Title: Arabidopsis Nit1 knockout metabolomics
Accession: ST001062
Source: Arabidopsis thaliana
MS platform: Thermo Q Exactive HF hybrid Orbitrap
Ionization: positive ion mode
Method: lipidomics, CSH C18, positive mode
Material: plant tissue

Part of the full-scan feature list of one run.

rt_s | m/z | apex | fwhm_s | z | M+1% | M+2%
620 | 297.2582 | 5.7e5 | 3 | - | - | -
620 | 1005.8046 | 5.0e5 | 4 | 1 | 86 | 41
621 | 796.7402 | 5.2e5 | 4 | - | - | -
622 | 808.5500 | 8.3e5 | 5 | 1 | 54 | 11
622 | 369.3523 | 6.1e5 | 3 | 1 | 30 | -
622 | 203.1796 | 8.9e5 | 4 | - | - | -
622 | 404.7784 | 5.9e5 | 5 | 2 | 58 | -
622 | 191.1795 | 5.3e5 | 4 | - | - | -
625 | 853.7266 | 1.1e6 | 3 | 1 | 55 | 15
625 | 750.7130 | 1.0e6 | 4 | 1 | 72 | 23
625 | 874.7871 | 3.6e6 | 4 | 1 | 64 | 22
625 | 848.7714 | 2.0e6 | 4 | 1 | 62 | 23
625 | 879.7426 | 1.8e6 | 4 | 1 | 55 | 24
625 | 477.4461 | 1.6e6 | 3 | 1 | 32 | 4
625 | 755.6688 | 7.3e5 | 3 | 1 | 66 | 23
626 | 141.0006 | 4.5e6 | 22 | - | - | -
626 | 279.1739 | 4.5e5 | 13 | - | - | -
626 | 214.0707 | 4.5e5 | 8 | - | - | -
628 | 214.1021 | 1.5e6 | 14 | - | - | -
629 | 905.7583 | 2.3e6 | 6 | 1 | 63 | -
631 | 931.7738 | 4.7e6 | 4 | 1 | 64 | 25
631 | 409.3834 | 4.1e6 | 3 | 1 | 33 | 5
631 | 706.6511 | 2.3e6 | 4 | 1 | 52 | 14
631 | 711.6063 | 1.7e6 | 4 | 1 | 55 | 15
631 | 720.6667 | 5.2e6 | 4 | 1 | 58 | 16
631 | 725.6220 | 4.4e6 | 4 | 1 | 56 | 14
631 | 685.5906 | 3.4e6 | 5 | 1 | 49 | 13
631 | 695.6542 | 5.2e5 | 3 | - | - | -
633 | 694.6513 | 8.8e5 | 4 | - | - | -
633 | 699.6064 | 6.6e5 | 4 | 1 | 52 | -
634 | 957.7895 | 1.0e6 | 4 | 1 | 78 | 22
634 | 952.8346 | 2.2e6 | 4 | 1 | 67 | 22
635 | 413.2668 | 2.5e6 | 21 | 1 | 27 | -
635 | 880.7918 | 1.0e6 | 5 | - | - | -
635 | 214.1057 | 7.1e5 | 23 | - | - | -
636 | 881.7956 | 6.2e5 | 5 | 1 | 40 | -
637 | 150.0269 | 4.0e6 | 13 | - | - | -
638 | 209.0811 | 1.5e6 | 15 | 1 | 14 | -
638 | 790.7448 | 1.3e6 | 4 | 1 | 70 | 18
638 | 191.0706 | 1.3e6 | 14 | 1 | 12 | -
638 | 795.7004 | 5.3e5 | 4 | - | - | -
638 | 492.4052 | 5.1e5 | 22 | - | - | -
638 | 782.7608 | 1.4e6 | 4 | 1 | 49 | -
638 | 816.7609 | 1.3e6 | 3 | 1 | 63 | 20
638 | 784.5498 | 1.1e6 | 6 | 1 | 45 | -
638 | 392.7785 | 9.2e5 | 5 | 2 | 38 | -
638 | 409.3835 | 8.8e5 | 5 | 1 | 33 | -
638 | 787.7161 | 8.8e5 | 3 | 1 | 66 | 18
638 | 749.6243 | 8.5e5 | 5 | 1 | 59 | 25
638 | 821.7156 | 5.9e5 | 3 | 1 | 51 | -
639 | 1027.8469 | 1.7e6 | 5 | 1 | 63 | 23
640 | 130.1617 | 4.5e5 | 4 | - | - | -
641 | 847.7318 | 2.1e6 | 4 | 1 | 65 | 22
641 | 410.7785 | 1.1e6 | 5 | 2 | 47 | -
641 | 1022.8918 | 2.8e6 | 5 | 1 | 73 | 25
641 | 714.6774 | 5.0e5 | 3 | 1 | 44 | -
643 | 163.1331 | 1.9e6 | 21 | - | - | -
643 | 214.1016 | 1.4e6 | 17 | - | - | -
644 | 285.2581 | 7.0e5 | 4 | - | - | -
644 | 1073.9997 | 5.5e5 | 4 | 1 | 74 | -
644 | 173.6595 | 5.1e5 | 4 | - | - | -
644 | 880.7917 | 4.4e6 | 3 | 1 | 72 | 21
644 | 795.7005 | 1.9e6 | 3 | 1 | 63 | 11
644 | 367.2678 | 1.3e6 | 22 | - | - | -
644 | 562.5356 | 1.3e6 | 4 | 1 | 43 | -
644 | 380.2800 | 9.5e5 | 63 | 1 | 26 | -
644 | 327.3048 | 7.6e5 | 3 | - | - | -
644 | 715.5800 | 7.5e5 | 5 | 1 | 64 | -
644 | 790.7445 | 7.0e5 | 3 | 1 | 62 | -
644 | 167.0341 | 6.8e5 | 3 | - | - | -
644 | 532.4402 | 6.1e5 | 9 | 1 | 29 | -
644 | 299.2737 | 6.0e5 | 4 | - | - | -
644 | 279.1454 | 5.7e5 | 7 | - | - | -
644 | 338.3421 | 5.0e5 | 15 | - | - | -
644 | 778.7444 | 5.0e5 | 3 | 1 | 71 | -
645 | 992.8444 | 5.5e6 | 3 | 1 | 70 | 30
645 | 997.7998 | 2.1e6 | 3 | 1 | 69 | -
645 | 747.6091 | 1.6e6 | 3 | 1 | 51 | -
645 | 824.7719 | 1.0e6 | 3 | 1 | 54 | -
645 | 850.7870 | 8.7e5 | 3 | 1 | 54 | 11
645 | 885.7473 | 6.7e5 | 3 | 1 | 73 | -
646 | 876.8028 | 1.5e6 | 6 | - | - | -
647 | 141.0006 | 4.6e6 | 53 | - | - | -
649 | 907.7740 | 2.7e6 | 4 | 1 | 69 | 20
649 | 877.8060 | 1.0e6 | 6 | - | - | -
649 | 830.7763 | 6.2e5 | 4 | 1 | 71 | 13
649 | 881.7561 | 5.8e5 | 5 | 1 | 84 | 26
649 | 409.3832 | 4.6e5 | 4 | 1 | 41 | -
649 | 933.7897 | 2.7e6 | 6 | 1 | 63 | -
650 | 214.1021 | 1.6e6 | 14 | - | - | -
651 | 935.7958 | 5.9e5 | 6 | - | - | -
652 | 424.7941 | 1.2e6 | 5 | 2 | 53 | -
653 | 954.8501 | 3.7e6 | 4 | 1 | 68 | 25
653 | 959.8054 | 1.7e6 | 4 | 1 | 83 | 29
653 | 822.5657 | 5.9e5 | 5 | 1 | 41 | -
654 | 163.1331 | 1.9e6 | 48 | - | - | -
654 | 411.7863 | 1.7e6 | 5 | 2 | 58 | -
654 | 279.1776 | 4.7e5 | 98 | - | - | -
656 | 978.8652 | 2.5e6 | 4 | 1 | 73 | 45
656 | 983.8210 | 6.8e5 | 4 | 1 | 78 | 49
656 | 129.1024 | 5.5e5 | 119 | - | - | -
657 | 279.1527 | 8.6e5 | 5 | - | - | -
658 | 868.8284 | 7.3e5 | 4 | - | - | -
658 | 890.7637 | 5.2e5 | 4 | 1 | 73 | 13
658 | 939.9124 | 4.9e5 | 5 | 1 | 75 | -
658 | 908.8234 | 3.4e6 | 4 | 1 | 73 | 24
658 | 403.7706 | 4.7e5 | 5 | 2 | 69 | -
658 | 613.5721 | 4.4e5 | 3 | - | - | -
659 | 914.7818 | 4.7e5 | 5 | - | - | -
659 | 806.5346 | 6.1e5 | 5 | - | - | -
659 | 830.7767 | 7.9e5 | 4 | 1 | 67 | 23
660 | 913.7789 | 6.9e5 | 5 | - | - | -
660 | 130.1614 | 5.3e5 | 14 | - | - | -
661 | 414.2702 | 9.7e5 | 10 | - | - | -
661 | 844.7925 | 8.9e5 | 4 | 1 | 73 | -
662 | 839.7056 | 4.5e5 | 4 | - | - | -
662 | 823.7319 | 4.2e6 | 4 | - | - | -
662 | 562.5358 | 7.2e5 | 4 | 1 | 42 | -
662 | 395.3678 | 5.3e5 | 5 | 1 | 35 | -
662 | 327.3051 | 4.7e5 | 4 | 1 | 30 | -
663 | 463.4306 | 4.8e5 | 4 | 1 | 44 | -
663 | 824.7352 | 2.9e6 | 4 | 1 | 31 | -
665 | 214.1022 | 1.6e6 | 38 | - | - | -
666 | 214.0743 | 7.8e5 | 44 | - | - | -
666 | 425.8021 | 2.4e6 | 5 | 2 | 40 | -
666 | 850.5975 | 8.1e5 | 5 | 1 | 43 | 10
666 | 908.8235 | 2.3e6 | 4 | 1 | 73 | 24
666 | 913.7785 | 6.7e5 | 3 | 1 | 70 | 24
668 | 1025.8315 | 2.1e6 | 8 | 1 | 59 | 30
668 | 1022.8829 | 1.7e6 | 8 | - | - | -
668 | 747.6089 | 1.6e6 | 6 | 1 | 56 | -
668 | 397.3836 | 1.4e6 | 4 | 1 | 24 | -
668 | 563.5394 | 5.5e5 | 4 | 1 | 13 | -
668 | 1047.8923 | 4.5e5 | 6 | 1 | 54 | -
669 | 562.5355 | 1.2e6 | 4 | - | - | -
669 | 285.2582 | 4.8e5 | 4 | - | - | -
670 | 1020.8762 | 5.4e6 | 8 | 1 | 78 | -
670 | 948.8548 | 5.3e6 | 4 | 1 | 70 | 24
670 | 904.8345 | 3.1e6 | 5 | 1 | 63 | 22
670 | 327.3051 | 8.3e5 | 4 | 1 | 20 | -
670 | 953.8105 | 7.1e5 | 3 | 1 | 62 | 33
670 | 878.8187 | 6.9e5 | 4 | 1 | 52 | 13
670 | 852.8030 | 6.2e5 | 4 | 1 | 70 | 26
670 | 910.7926 | 5.9e5 | 6 | 1 | 43 | -
670 | 1023.8859 | 5.0e5 | 5 | - | - | -
670 | 933.8603 | 4.5e5 | 5 | - | - | -
671 | 130.1615 | 5.0e5 | 8 | - | - | -
672 | 961.8211 | 2.9e6 | 3 | 1 | 68 | 19
672 | 935.8055 | 2.3e6 | 5 | 1 | 63 | 26
672 | 808.5504 | 2.1e6 | 5 | 1 | 52 | 15
672 | 932.8566 | 1.6e6 | 5 | - | - | -
672 | 909.7872 | 9.2e5 | 6 | - | - | -
672 | 1000.8495 | 7.0e5 | 3 | 1 | 70 | 31
672 | 404.7785 | 1.6e6 | 5 | 2 | 55 | -
672 | 191.0707 | 1.5e6 | 6 | 1 | 14 | -
674 | 858.8078 | 1.2e6 | 4 | 1 | 57 | 17
674 | 983.8849 | 4.8e5 | 5 | - | - | -
676 | 131.1629 | 2.6e6 | 2 | - | - | -
676 | 149.0198 | 8.1e5 | 3 | - | - | -
676 | 982.8816 | 5.0e5 | 6 | - | - | -
677 | 915.7944 | 1.0e6 | 4 | 1 | 77 | 25
677 | 424.7942 | 5.0e5 | 4 | 2 | 52 | -
677 | 910.8390 | 4.8e6 | 4 | 1 | 68 | 27
677 | 727.6379 | 2.7e6 | 4 | 1 | 51 | 14
677 | 613.5718 | 4.8e5 | 6 | 1 | 62 | -
678 | 722.6825 | 4.0e6 | 4 | 1 | 57 | 14
678 | 1006.8966 | 1.7e6 | 4 | 1 | 71 | 30
678 | 1011.8508 | 4.6e5 | 4 | 1 | 86 | 31
679 | 411.7863 | 5.0e5 | 6 | 2 | 54 | -
680 | 846.8078 | 8.8e5 | 4 | 1 | 64 | 21
680 | 413.8021 | 8.9e5 | 4 | 2 | 69 | -
680 | 369.3526 | 4.9e5 | 4 | - | - | -
680 | 214.0995 | 1.3e6 | 7 | - | - | -
682 | 150.0269 | 4.9e6 | 43 | - | - | -
682 | 413.2668 | 3.9e6 | 26 | - | - | -
682 | 898.8391 | 3.6e6 | 4 | 1 | 66 | 19
682 | 858.8080 | 2.5e6 | 3 | 1 | 64 | 20
682 | 903.7942 | 9.6e5 | 4 | 1 | 77 | 23
682 | 863.7625 | 8.4e5 | 3 | 1 | 58 | 21
682 | 317.1153 | 7.8e5 | 26 | 1 | 10 | -
682 | 579.2936 | 4.6e5 | 6 | 1 | 39 | -
682 | 236.0728 | 1.6e6 | 54 | 1 | 12 | -
683 | 323.1971 | 6.5e5 | 12 | - | - | -
685 | 915.7947 | 7.4e5 | 4 | 1 | 62 | 32
685 | 910.8391 | 2.3e6 | 4 | 1 | 80 | 27
686 | 784.5499 | 2.3e6 | 4 | 1 | 46 | 12
686 | 392.7785 | 1.6e6 | 5 | 2 | 52 | -
686 | 846.8076 | 1.4e6 | 3 | 1 | 73 | 22
686 | 279.1415 | 5.9e5 | 119 | - | - | -
687 | 545.5091 | 1.7e6 | 3 | 1 | 46 | 11
687 | 851.7632 | 8.0e5 | 3 | 1 | 66 | -
690 | 681.6345 | 2.4e6 | 3 | 1 | 68 | 15
690 | 209.0811 | 2.0e6 | 4 | 1 | 13 | -
690 | 425.8019 | 9.7e5 | 5 | 2 | 44 | -
690 | 886.8389 | 8.9e5 | 3 | - | - | -
690 | 997.8155 | 8.4e5 | 3 | 1 | 76 | 29
690 | 698.6611 | 8.3e5 | 3 | 1 | 56 | -
690 | 492.4053 | 5.9e5 | 10 | 1 | 43 | -
690 | 1003.8976 | 5.2e5 | 3 | 1 | 94 | -
690 | 1048.9071 | 4.9e5 | 4 | 1 | 62 | -
690 | 958.8813 | 3.4e6 | 4 | 1 | 59 | 21
690 | 963.8364 | 1.1e6 | 5 | 1 | 66 | -
690 | 167.0341 | 7.1e5 | 13 | - | - | -
691 | 932.8657 | 1.5e6 | 5 | 1 | 63 | 25
691 | 880.8337 | 5.3e5 | 4 | 1 | 53 | -
691 | 937.8211 | 5.1e5 | 5 | 1 | 72 | -
692 | 130.1614 | 5.8e5 | 20 | - | - | -
692 | 352.2489 | 5.0e5 | 101 | - | - | -
693 | 984.8967 | 7.6e5 | 4 | 1 | 82 | -
693 | 546.5123 | 6.0e5 | 4 | - | - | -
693 | 226.9517 | 8.9e5 | 162 | - | - | -
694 | 279.1776 | 5.1e5 | 38 | - | - | -
695 | 279.1739 | 4.5e5 | 8 | - | - | -
696 | 808.5499 | 6.3e5 | 6 | 1 | 60 | 12
696 | 404.7786 | 5.5e5 | 4 | 2 | 62 | -
696 | 216.9230 | 8.7e5 | 54 | - | - | -
696 | 1059.0006 | 8.6e5 | 4 | 1 | 81 | 33
696 | 891.7942 | 5.1e5 | 2 | 1 | 74 | -
697 | 886.8386 | 2.8e6 | 4 | 1 | 69 | 23
697 | 913.8576 | 5.2e5 | 4 | 1 | 38 | -
697 | 214.0803 | 1.7e6 | 19 | - | - | -
697 | 279.1455 | 4.4e5 | 15 | - | - | -
698 | 848.8228 | 1.1e6 | 3 | 1 | 67 | 22
698 | 1016.9174 | 9.6e5 | 3 | 1 | 85 | -
699 | 135.1169 | 2.9e6 | 2 | - | - | -
699 | 261.2580 | 6.1e5 | 4 | - | - | -
699 | 732.6617 | 6.0e5 | 3 | - | - | -
699 | 746.6315 | 5.5e5 | 6 | - | - | -
699 | 288.2769 | 5.0e5 | 4 | - | - | -
699 | 868.6441 | 4.7e5 | 2 | - | - | -
699 | 214.1013 | 1.2e6 | 4 | - | - | -
699 | 147.1169 | 3.4e6 | 3 | 1 | 17 | -
699 | 195.1576 | 4.6e5 | 1 | - | - | -
699 | 159.1170 | 4.6e5 | 4 | - | - | -
700 | 360.8358 | 9.5e5 | 4 | - | - | -
700 | 193.1955 | 8.5e5 | 3 | - | - | -
700 | 371.3048 | 4.7e5 | 4 | - | - | -
700 | 175.1484 | 4.5e6 | 4 | 1 | 14 | -
700 | 181.1710 | 3.8e6 | 5 | 2 | 17 | -
700 | 135.1170 | 3.6e6 | 3 | 1 | 15 | -
700 | 731.6598 | 3.5e6 | 6 | - | - | -
700 | 257.2266 | 3.0e6 | 4 | 1 | 18 | -
700 | 259.2424 | 2.5e6 | 3 | - | - | -
700 | 181.1761 | 2.5e6 | 5 | 2 | 13 | -
700 | 386.3781 | 2.4e6 | 5 | 1 | 35 | -
700 | 287.2736 | 2.3e6 | 4 | - | - | -
700 | 189.1640 | 2.3e6 | 4 | - | - | -
700 | 707.6721 | 2.3e6 | 5 | 1 | 67 | -
700 | 181.4218 | 2.1e6 | 4 | - | - | -
700 | 203.1797 | 2.1e6 | 5 | 1 | 13 | -
700 | 229.1955 | 1.9e6 | 4 | - | - | -
700 | 205.1955 | 1.8e6 | 4 | - | - | -
700 | 285.2578 | 1.7e6 | 3 | - | - | -
700 | 247.2425 | 1.7e6 | 3 | - | - | -
700 | 233.2267 | 1.7e6 | 4 | - | - | -
700 | 273.2579 | 1.5e6 | 4 | - | - | -
700 | 217.1953 | 1.4e6 | 5 | - | - | -
700 | 133.1013 | 1.4e6 | 3 | - | - | -
700 | 301.2891 | 1.2e6 | 2 | - | - | -
700 | 313.2891 | 1.2e6 | 4 | 1 | 21 | -
700 | 371.3152 | 1.1e6 | 3 | - | - | -
700 | 745.6270 | 1.1e6 | 7 | - | - | -
700 | 725.6252 | 1.1e6 | 4 | - | - | -
700 | 367.4051 | 1.0e6 | 3 | - | - | -
700 | 271.2422 | 8.6e5 | 4 | - | - | -
700 | 737.6960 | 8.0e5 | 4 | 1 | 37 | -
700 | 179.1796 | 7.8e5 | 2 | - | - | -
700 | 131.0856 | 7.0e5 | 4 | - | - | -
700 | 367.3363 | 6.4e5 | 3 | - | - | -
700 | 241.1954 | 6.3e5 | 2 | - | - | -
701 | 149.1327 | 2.2e6 | 5 | - | - | -
701 | 219.2110 | 2.0e6 | 4 | 1 | 18 | -
701 | 215.1798 | 1.4e6 | 5 | - | - | -
701 | 181.4269 | 1.3e6 | 5 | - | - | -
701 | 145.1014 | 8.9e5 | 3 | - | - | -
701 | 447.3474 | 6.4e5 | 5 | - | - | -
701 | 378.1836 | 9.7e5 | 3 | - | - | -
701 | 360.8265 | 9.6e5 | 3 | - | - | -
701 | 245.2266 | 9.1e5 | 4 | - | - | -
701 | 163.1483 | 8.0e5 | 5 | - | - | -
701 | 201.1640 | 8.4e5 | 5 | - | - | -
701 | 299.2737 | 6.8e5 | 5 | - | - | -
701 | 304.2134 | 6.7e5 | 5 | - | - | -
702 | 812.5797 | 6.8e5 | 5 | - | - | -
702 | 378.1731 | 5.2e5 | 5 | - | - | -
702 | 751.7079 | 7.4e5 | 5 | - | - | -
703 | 214.1016 | 1.2e6 | 3 | - | - | -
704 | 132.1385 | 7.4e5 | 7 | - | - | -
704 | 886.8385 | 3.2e6 | 3 | 1 | 64 | 22
704 | 912.8550 | 5.5e5 | 3 | - | - | -
704 | 613.5721 | 4.7e5 | 3 | 1 | 56 | -
705 | 926.8704 | 4.1e6 | 3 | 1 | 71 | 24
705 | 952.8861 | 1.3e6 | 4 | 1 | 76 | 28
705 | 931.8263 | 4.6e5 | 4 | 1 | 92 | -
705 | 891.7932 | 4.4e5 | 4 | 1 | 69 | -
705 | 214.1021 | 1.5e6 | 15 | - | - | -
706 | 983.8570 | 4.1e6 | 4 | 1 | 71 | 27
706 | 681.6346 | 2.3e6 | 4 | 1 | 59 | 17
706 | 698.6613 | 9.0e5 | 4 | 1 | 56 | -
706 | 226.9516 | 7.0e5 | 13 | - | - | -
706 | 1005.9134 | 4.8e5 | 4 | 1 | 86 | -
707 | 130.1615 | 4.7e5 | 6 | - | - | -
708 | 784.5500 | 1.3e6 | 3 | 1 | 45 | 16
708 | 545.5092 | 9.6e5 | 3 | 1 | 55 | -
708 | 874.8389 | 8.8e5 | 3 | 1 | 59 | 20
708 | 392.7786 | 7.8e5 | 4 | 2 | 34 | -
708 | 914.8702 | 3.6e6 | 3 | 1 | 70 | 20
708 | 919.8252 | 4.9e5 | 3 | 1 | 74 | -
710 | 216.9231 | 6.1e5 | 14 | - | - | -
710 | 908.8661 | 1.2e6 | 3 | 1 | 60 | 16
710 | 966.9025 | 1.2e6 | 3 | 1 | 72 | 28
710 | 960.8971 | 6.8e5 | 4 | 1 | 75 | 23
711 | 324.2173 | 5.9e5 | 14 | - | - | -
711 | 413.2668 | 2.7e6 | 12 | 1 | 29 | -
713 | 163.1331 | 2.1e6 | 4 | - | - | -
714 | 1049.9047 | 1.2e6 | 3 | 1 | 100 | 40
714 | 749.6964 | 6.9e5 | 3 | 1 | 54 | -
714 | 824.8231 | 6.7e5 | 3 | 1 | 46 | -
716 | 1127.0637 | 1.7e6 | 3 | 1 | 86 | 37
717 | 369.3522 | 1.6e6 | 4 | 1 | 30 | -
717 | 985.8719 | 6.9e5 | 3 | 1 | 46 | -
717 | 784.5498 | 4.9e5 | 2 | 1 | 40 | -
717 | 613.5719 | 4.7e5 | 5 | 1 | 50 | -
718 | 914.8706 | 3.2e6 | 3 | 1 | 74 | -
718 | 681.6348 | 2.6e6 | 3 | 1 | 55 | 13
718 | 864.8542 | 6.3e5 | 3 | 1 | 86 | 10
718 | 698.6614 | 1.1e6 | 3 | 1 | 60 | -
719 | 959.8571 | 2.6e6 | 3 | 1 | 63 | 23
719 | 619.6190 | 8.9e5 | 3 | 1 | 53 | -
719 | 1017.2895 | 8.0e5 | 2 | 2 | 155 | -
719 | 921.8398 | 5.8e5 | 3 | 1 | 59 | -
719 | 1006.8905 | 5.8e5 | 2 | 1 | 53 | -
719 | 608.6713 | 4.5e5 | 2 | 1 | 37 | -
720 | 988.3061 | 8.3e5 | 2 | 2 | 76 | -
720 | 545.5090 | 7.5e5 | 2 | 1 | 39 | -
720 | 434.8257 | 5.2e5 | 3 | 2 | 74 | -
721 | 1020.9490 | 6.5e5 | 3 | 1 | 61 | 38
721 | 868.6450 | 5.8e5 | 3 | 1 | 69 | -
721 | 994.9331 | 1.9e6 | 3 | 1 | 77 | 27
721 | 1054.2990 | 1.7e6 | 2 | 2 | 197 | -
721 | 1051.9204 | 1.2e6 | 3 | 1 | 79 | 33
722 | 749.6968 | 1.1e6 | 3 | 1 | 69 | -
722 | 1024.8151 | 1.1e6 | 2 | 2 | 123 | -
723 | 902.8710 | 5.2e5 | 2 | 1 | 78 | -
723 | 1091.3082 | 2.3e6 | 2 | 2 | 209 | -
724 | 1061.8244 | 1.3e6 | 1 | 2 | 128 | -
724 | 397.3835 | 5.6e5 | 3 | 1 | 33 | -
724 | 1061.3238 | 5.0e5 | 1 | - | - | -
724 | 214.0707 | 4.5e5 | 20 | - | - | -
725 | 1128.3174 | 3.3e6 | 2 | - | - | -
725 | 1008.9485 | 1.0e6 | 3 | 1 | 88 | 47
725 | 1195.1256 | 4.4e5 | 2 | 1 | 80 | -
725 | 892.8857 | 4.9e6 | 2 | 1 | 66 | 19
725 | 681.6346 | 2.0e6 | 2 | 1 | 53 | -
725 | 896.6751 | 1.5e6 | 2 | 1 | 42 | -
725 | 613.5717 | 1.2e6 | 2 | 1 | 61 | -
725 | 918.9013 | 1.1e6 | 2 | 1 | 83 | -
725 | 448.8411 | 1.0e6 | 2 | 2 | 72 | -
725 | 987.8883 | 1.0e6 | 2 | 1 | 82 | -
725 | 619.6187 | 9.8e5 | 2 | 1 | 43 | -
725 | 947.8574 | 9.1e5 | 2 | 1 | 59 | -
725 | 1098.3354 | 8.0e5 | 2 | 2 | 190 | -
725 | 698.6614 | 7.6e5 | 2 | - | - | -
725 | 532.4401 | 6.4e5 | 17 | - | - | -
725 | 1102.3328 | 5.5e5 | 2 | - | - | -
726 | 868.6444 | 4.9e5 | 2 | - | - | -
726 | 150.0268 | 5.0e6 | 3 | - | - | -
726 | 1165.3269 | 4.0e6 | 2 | - | - | -
726 | 1049.9833 | 1.6e6 | 3 | 1 | 40 | -
726 | 1048.9796 | 1.5e6 | 3 | - | - | -
726 | 1135.8433 | 1.5e6 | 1 | 2 | 164 | -
726 | 129.7002 | 5.9e5 | 1 | - | - | -
726 | 545.5089 | 5.4e5 | 4 | 1 | 42 | -
726 | 1135.3446 | 4.9e5 | 1 | - | - | -
727 | 141.0006 | 5.0e6 | 40 | - | - | -
727 | 160.0230 | 6.8e5 | 68 | - | - | -
727 | 214.1455 | 4.8e5 | 8 | - | - | -
728 | 985.9513 | 1.7e6 | 2 | 1 | 36 | -
728 | 1172.8545 | 8.4e5 | 2 | 2 | 206 | -
728 | 445.3683 | 6.6e5 | 5 | 1 | 30 | -
728 | 749.6963 | 6.3e5 | 2 | 1 | 67 | -
728 | 543.4931 | 8.9e5 | 4 | 1 | 41 | -
729 | 131.1625 | 3.3e6 | 6 | - | - | -
729 | 535.4306 | 1.9e6 | 3 | 1 | 39 | -
729 | 924.7060 | 5.6e5 | 2 | 1 | 55 | -
729 | 462.8570 | 4.8e5 | 2 | 2 | 46 | -
729 | 930.9019 | 4.6e5 | 2 | - | - | -
729 | 448.8411 | 5.4e5 | 3 | - | - | -
729 | 1115.0250 | 5.4e5 | 2 | - | - | -
729 | 121.0286 | 4.5e5 | 28 | - | - | -
730 | 996.9484 | 1.3e6 | 3 | 1 | 85 | -
730 | 970.9330 | 5.3e6 | 2 | 1 | 76 | 30
730 | 613.5720 | 1.0e6 | 2 | 1 | 40 | -
730 | 975.8878 | 4.8e5 | 2 | - | - | -
731 | 1010.9642 | 2.7e6 | 2 | 1 | 73 | 28
731 | 920.9167 | 1.4e6 | 2 | 1 | 72 | -
731 | 397.3834 | 9.9e5 | 2 | 1 | 23 | -
732 | 1050.9959 | 3.0e6 | 2 | 1 | 88 | 34
732 | 960.9476 | 1.5e6 | 2 | 1 | 94 | 23
732 | 279.1528 | 1.5e6 | 4 | - | - | -
